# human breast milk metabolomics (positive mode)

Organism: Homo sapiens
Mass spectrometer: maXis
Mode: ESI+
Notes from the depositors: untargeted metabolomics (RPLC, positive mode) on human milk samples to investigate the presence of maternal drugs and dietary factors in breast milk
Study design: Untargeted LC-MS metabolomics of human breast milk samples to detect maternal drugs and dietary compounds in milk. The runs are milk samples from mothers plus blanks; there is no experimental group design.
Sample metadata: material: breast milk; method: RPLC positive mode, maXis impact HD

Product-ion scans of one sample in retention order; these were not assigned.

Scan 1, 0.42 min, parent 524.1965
[[429.6785, 10] | [395.0519, 10] | [365.1022, 12] | [321.0445, 16] | [183.0853, 13] | [182.0806, 100] | [180.0531, 10] | [166.0572, 20] | [165.0557, 83] | [163.0605, 14] | [153.0414, 10] | [147.0453, 25] | [137.0795, 23] | [136.0762, 81] | [124.0470, 9] | [123.0419, 27] | [119.0498, 11] | [109.0706, 10]]

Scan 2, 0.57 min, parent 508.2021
[[365.1016, 8] | [167.0908, 7] | [166.0873, 67] | [163.0579, 5] | [150.0662, 5] | [149.0606, 7] | [131.0504, 6] | [121.0832, 13] | [120.0809, 100] | [103.0539, 9] | [91.0479, 3]]

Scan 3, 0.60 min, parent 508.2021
[[365.1071, 13] | [288.9747, 6] | [279.0440, 6] | [263.0507, 5] | [239.9956, 5] | [187.0197, 5] | [184.0710, 6] | [167.0910, 19] | [166.0869, 63] | [155.0475, 5] | [150.0660, 7] | [149.0601, 19] | [148.0807, 6] | [145.0499, 6] | [127.0385, 11] | [121.0842, 19] | [120.0811, 100] | [103.0534, 6]]

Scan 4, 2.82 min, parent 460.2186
[[460.2229, 23] | [379.0966, 14] | [374.8627, 14] | [342.9104, 16] | [342.8147, 18] | [325.9607, 18] | [298.0637, 15] | [286.1294, 16] | [268.9704, 16] | [260.1119, 96] | [203.1088, 19] | [203.0544, 29] | [202.1068, 100] | [159.0372, 16] | [146.0531, 14] | [145.0502, 15] | [102.0900, 32] | [97.0659, 14]]

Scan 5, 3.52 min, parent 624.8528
[[623.0298, 31] | [622.0291, 100] | [558.0226, 6] | [541.0062, 9] | [540.0068, 17] | [478.9817, 4] | [477.9935, 12] | [475.9908, 4] | [455.9862, 4] | [415.9749, 5] | [413.9719, 4] | [394.9674, 4] | [393.9672, 6] | [351.9651, 6] | [349.9640, 3] | [291.9345, 4] | [289.9393, 3] | [247.9337, 5]]

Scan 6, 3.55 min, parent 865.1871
[[557.2794, 23] | [556.2711, 25] | [396.1911, 21] | [370.1834, 25] | [298.1749, 100] | [295.1394, 24] | [244.1366, 23] | [230.1096, 22] | [217.1326, 22] | [216.1415, 20] | [215.1406, 60] | [212.1469, 21] | [211.1438, 67] | [183.1513, 53] | [116.0718, 47] | [115.0357, 20] | [101.0732, 22] | [87.1027, 19]]

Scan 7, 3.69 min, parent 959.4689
[[901.9281, 7] | [858.9006, 12] | [764.6822, 7] | [721.6542, 9] | [672.8147, 7] | [538.2752, 7] | [508.2670, 7] | [385.2403, 8] | [288.1828, 11] | [287.1795, 13] | [286.1767, 100] | [211.1450, 27] | [189.1221, 8] | [183.1484, 30] | [171.1127, 10] | [132.9856, 7] | [125.0700, 7] | [98.0655, 8]]

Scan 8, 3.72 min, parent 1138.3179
[[1010.0322, 6] | [989.4420, 7] | [385.2446, 9] | [332.1847, 6] | [288.1787, 12] | [287.1813, 31] | [286.1750, 100] | [261.1592, 13] | [236.8218, 6] | [233.1804, 6] | [212.1492, 11] | [211.1450, 16] | [204.0947, 6] | [190.1233, 7] | [189.1248, 8] | [187.1412, 6] | [183.1472, 13] | [169.1331, 6]]

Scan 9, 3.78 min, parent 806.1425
[[526.7977, 15] | [397.1570, 13] | [331.1709, 14] | [315.1489, 13] | [287.1809, 16] | [286.1768, 100] | [256.0786, 14] | [227.0950, 15] | [211.1451, 44] | [184.1511, 28] | [183.1474, 18] | [171.0790, 16] | [169.1330, 18] | [145.0603, 12] | [133.0601, 16] | [110.0694, 17] | [86.1000, 13] | [53.9141, 15]]

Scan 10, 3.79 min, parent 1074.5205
[[667.2838, 8] | [529.2576, 8] | [385.2422, 7] | [365.1151, 10] | [346.1687, 8] | [288.1762, 13] | [287.1782, 12] | [286.1759, 100] | [263.2086, 7] | [244.0921, 13] | [226.1196, 10] | [212.1531, 7] | [211.1445, 21] | [186.0801, 9] | [183.1507, 16] | [158.9671, 8] | [138.0545, 10] | [126.0650, 8]]

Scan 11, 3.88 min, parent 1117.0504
[[975.9902, 8] | [974.9647, 14] | [974.4620, 8] | [916.4193, 8] | [915.9249, 10] | [859.8922, 8] | [850.8785, 10] | [850.3749, 8] | [385.2432, 16] | [287.1801, 25] | [286.1762, 100] | [212.1465, 8] | [211.1453, 34] | [205.0885, 9] | [204.0908, 25] | [183.1517, 25] | [169.1322, 9] | [138.0539, 10]]

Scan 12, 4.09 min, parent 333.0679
[[333.0670, 100] | [316.2441, 8] | [301.1952, 6] | [265.1535, 8] | [257.1740, 7] | [248.0546, 7] | [240.0230, 8] | [230.0490, 6] | [222.9440, 7] | [210.9178, 7] | [177.0542, 6] | [164.0449, 7] | [149.0606, 11] | [137.0081, 8] | [108.0447, 7] | [107.0819, 8] | [105.0344, 8] | [86.9906, 11]]

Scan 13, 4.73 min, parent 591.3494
[[503.8711, 3] | [458.2233, 3] | [365.1245, 3] | [339.1700, 3] | [279.1929, 17] | [278.2599, 3] | [278.1902, 100] | [265.8338, 3] | [256.9097, 3] | [234.1369, 11] | [233.1334, 12] | [218.1100, 9] | [208.1301, 4] | [191.0851, 9] | [117.0714, 3] | [105.0698, 5] | [92.0560, 4] | [91.0533, 7]]

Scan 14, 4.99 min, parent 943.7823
[[511.2896, 23] | [436.2542, 19] | [354.1751, 18] | [327.1676, 34] | [323.1716, 25] | [245.1291, 32] | [227.1208, 22] | [226.1549, 24] | [226.1189, 100] | [217.1331, 20] | [211.1442, 24] | [198.1258, 28] | [183.1508, 55] | [159.0916, 23] | [129.1021, 26] | [120.0790, 20] | [110.0733, 27] | [101.0697, 20]]

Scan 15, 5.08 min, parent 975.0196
[[812.4457, 33] | [511.2846, 30] | [436.2545, 47] | [422.2356, 32] | [405.2157, 35] | [326.1842, 38] | [323.1704, 46] | [295.1715, 28] | [226.1190, 100] | [217.1354, 53] | [211.1443, 81] | [203.1227, 64] | [198.1253, 30] | [197.1295, 51] | [183.1480, 91] | [169.1348, 31] | [155.1158, 35] | [101.0686, 34]]

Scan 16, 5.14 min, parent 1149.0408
[[806.4257, 28] | [729.3967, 25] | [666.3622, 28] | [436.2553, 25] | [332.2017, 25] | [323.1706, 32] | [312.1920, 41] | [268.1684, 46] | [226.1183, 100] | [217.1280, 25] | [214.1583, 28] | [211.1454, 81] | [203.1207, 25] | [198.1239, 27] | [183.1508, 32] | [169.0985, 26] | [136.0759, 43] | [120.0800, 30]]

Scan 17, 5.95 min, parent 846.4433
[[574.8203, 4] | [437.1944, 40] | [433.2341, 5] | [432.2332, 4] | [417.2246, 4] | [416.2182, 10] | [415.2111, 48] | [292.1699, 4] | [281.1373, 21] | [277.1045, 5] | [177.0887, 4] | [147.0668, 6] | [136.0835, 5] | [135.0810, 45] | [129.0531, 9] | [120.0899, 8] | [119.1157, 4] | [119.0855, 100]]

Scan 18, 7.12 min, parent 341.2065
[[341.2061, 100] | [301.1440, 7] | [278.8984, 6] | [276.1534, 7] | [275.1494, 10] | [244.9357, 5] | [174.9879, 10] | [170.9945, 6] | [157.0365, 5] | [157.0174, 8] | [148.9674, 5] | [147.0520, 5] | [130.9985, 7] | [118.9698, 6] | [116.9887, 5] | [116.9700, 15] | [105.0376, 5] | [74.9129, 5]]

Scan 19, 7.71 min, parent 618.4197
[[618.4156, 52] | [540.0089, 72] | [510.8108, 28] | [482.8377, 25] | [455.9891, 32] | [415.9808, 26] | [413.9728, 33] | [393.9781, 40] | [302.8670, 25] | [297.2235, 27] | [292.2336, 36] | [291.2318, 100] | [248.2105, 29] | [247.2050, 78] | [245.9413, 25] | [211.1350, 28] | [147.0802, 30] | [95.0844, 25]]

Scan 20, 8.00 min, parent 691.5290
[[691.5300, 100] | [481.2487, 2] | [479.2505, 4] | [463.2336, 2] | [461.2415, 4] | [435.2865, 3] | [405.2134, 5] | [379.2642, 3] | [360.7437, 3] | [360.2417, 5] | [359.7461, 3] | [359.2441, 8] | [313.2728, 3] | [243.0175, 4] | [241.1271, 5] | [241.0219, 10] | [240.1295, 9] | [239.2366, 5]]

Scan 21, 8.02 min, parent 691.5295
[[691.5272, 100] | [479.2480, 4] | [461.2361, 3] | [453.2968, 3] | [435.2897, 4] | [407.2104, 2] | [405.2150, 3] | [379.2635, 2] | [359.2423, 2] | [335.2474, 2] | [313.2712, 2] | [243.0177, 2] | [241.0206, 8] | [240.1310, 3] | [239.2336, 7] | [193.0084, 2] | [123.1134, 2] | [101.0410, 2]]

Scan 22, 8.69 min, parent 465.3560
[[465.3555, 100] | [463.3333, 16] | [410.2621, 9] | [365.2582, 9] | [354.2230, 9] | [353.2346, 14] | [327.2278, 17] | [277.1798, 9] | [273.0913, 9] | [267.1909, 9] | [253.7782, 10] | [203.0316, 9] | [193.2087, 10] | [186.9956, 9] | [152.9658, 8] | [151.9423, 10] | [127.9769, 12] | [101.0766, 13]]

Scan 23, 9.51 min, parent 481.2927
[[481.2963, 100] | [424.8482, 8] | [421.2094, 8] | [419.3552, 7] | [415.2781, 8] | [405.2527, 8] | [386.9952, 7] | [360.2188, 8] | [350.1898, 7] | [349.1949, 8] | [291.1545, 8] | [233.0945, 7] | [185.8973, 9] | [184.8942, 7] | [179.1859, 7] | [172.0995, 15] | [159.1068, 13] | [142.9548, 8]]

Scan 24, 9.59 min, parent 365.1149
[[365.1160, 100] | [347.1012, 19] | [325.2234, 10] | [323.2833, 11] | [321.2314, 10] | [264.1419, 11] | [263.8609, 13] | [231.0997, 10] | [221.1551, 13] | [218.8759, 17] | [197.1374, 10] | [193.1111, 11] | [184.8956, 19] | [170.0954, 10] | [139.1122, 10] | [94.0797, 17] | [91.0560, 13] | [81.0740, 17]]

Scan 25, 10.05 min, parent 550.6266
[[550.6252, 100] | [491.3621, 11] | [404.8276, 11] | [386.9201, 10] | [367.1089, 12] | [327.0564, 10] | [310.1930, 10] | [309.2799, 11] | [307.1685, 13] | [240.0848, 11] | [219.0496, 10] | [215.0637, 11] | [213.0077, 11] | [190.9080, 18] | [184.8890, 12] | [158.9654, 11] | [133.0841, 13] | [87.0470, 10]]

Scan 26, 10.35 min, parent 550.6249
[[550.6276, 100] | [548.4548, 12] | [548.3663, 9] | [547.3691, 11] | [451.3261, 12] | [414.6776, 12] | [411.1795, 10] | [341.1863, 9] | [339.2028, 10] | [247.1117, 14] | [241.1763, 12] | [223.0719, 10] | [199.0065, 11] | [190.8997, 9] | [189.1815, 12] | [173.1533, 12] | [155.1068, 10] | [129.0673, 10]]

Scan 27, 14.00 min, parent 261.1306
[[261.1312, 100] | [204.1083, 14] | [193.1220, 8] | [183.0917, 11] | [179.1081, 9] | [174.0726, 8] | [167.9403, 8] | [164.1098, 16] | [161.0958, 15] | [150.0630, 8] | [148.9716, 8] | [148.1188, 9] | [133.0662, 10] | [128.0662, 8] | [119.0893, 8] | [115.0566, 12] | [91.0495, 9] | [90.9794, 10]]
